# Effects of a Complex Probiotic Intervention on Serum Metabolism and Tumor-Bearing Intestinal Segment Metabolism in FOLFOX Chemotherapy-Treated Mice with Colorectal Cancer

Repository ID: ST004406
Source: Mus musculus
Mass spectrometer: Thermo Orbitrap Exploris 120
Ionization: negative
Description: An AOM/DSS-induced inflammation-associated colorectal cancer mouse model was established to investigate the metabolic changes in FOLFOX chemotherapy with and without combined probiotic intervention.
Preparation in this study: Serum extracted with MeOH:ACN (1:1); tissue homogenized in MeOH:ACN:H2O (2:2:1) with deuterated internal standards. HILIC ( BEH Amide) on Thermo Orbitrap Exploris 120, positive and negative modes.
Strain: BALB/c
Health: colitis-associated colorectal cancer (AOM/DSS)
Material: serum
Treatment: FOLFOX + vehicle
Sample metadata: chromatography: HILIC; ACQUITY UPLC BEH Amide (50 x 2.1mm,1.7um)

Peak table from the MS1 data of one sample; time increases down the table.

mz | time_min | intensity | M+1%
207.050 | 2.25 | 6.7e4 | -
747.562 | 2.25 | 4.4e4 | -
804.571 | 2.25 | 3.9e4 | -
315.162 | 2.25 | 3.8e4 | -
274.060 | 2.25 | 3.5e4 | -
262.024 | 2.25 | 3.2e4 | -
293.211 | 2.25 | 2.9e4 | -
242.077 | 2.26 | 7.6e5 | 12
395.098 | 2.26 | 3.0e5 | -
301.019 | 2.26 | 1.8e5 | -
344.012 | 2.26 | 1.7e5 | -
231.067 | 2.26 | 1.7e5 | -
218.121 | 2.26 | 1.5e5 | -
487.130 | 2.26 | 1.4e5 | -
350.063 | 2.26 | 9.5e4 | -
288.082 | 2.26 | 8.9e4 | -
568.360 | 2.26 | 8.6e4 | -
355.074 | 2.26 | 7.8e4 | -
523.253 | 2.26 | 7.6e4 | -
299.075 | 2.26 | 7.5e4 | -
394.102 | 2.26 | 7.3e4 | -
189.112 | 2.26 | 6.9e4 | -
303.017 | 2.26 | 6.0e4 | -
278.054 | 2.26 | 5.5e4 | -
142.974 | 2.26 | 5.2e4 | -
316.993 | 2.26 | 5.0e4 | -
170.832 | 2.26 | 3.9e4 | -
385.997 | 2.26 | 3.9e4 | -
217.107 | 2.26 | 3.5e4 | -
335.078 | 2.26 | 3.1e4 | -
306.056 | 2.27 | 1.7e6 | 10
269.065 | 2.27 | 1.1e6 | -
328.038 | 2.27 | 8.0e5 | 8
188.092 | 2.27 | 2.0e5 | -
127.001 | 2.27 | 1.9e5 | -
153.030 | 2.27 | 1.8e5 | -
332.061 | 2.27 | 1.2e5 | -
183.040 | 2.27 | 1.0e5 | -
354.043 | 2.27 | 9.3e4 | -
265.043 | 2.27 | 6.0e4 | -
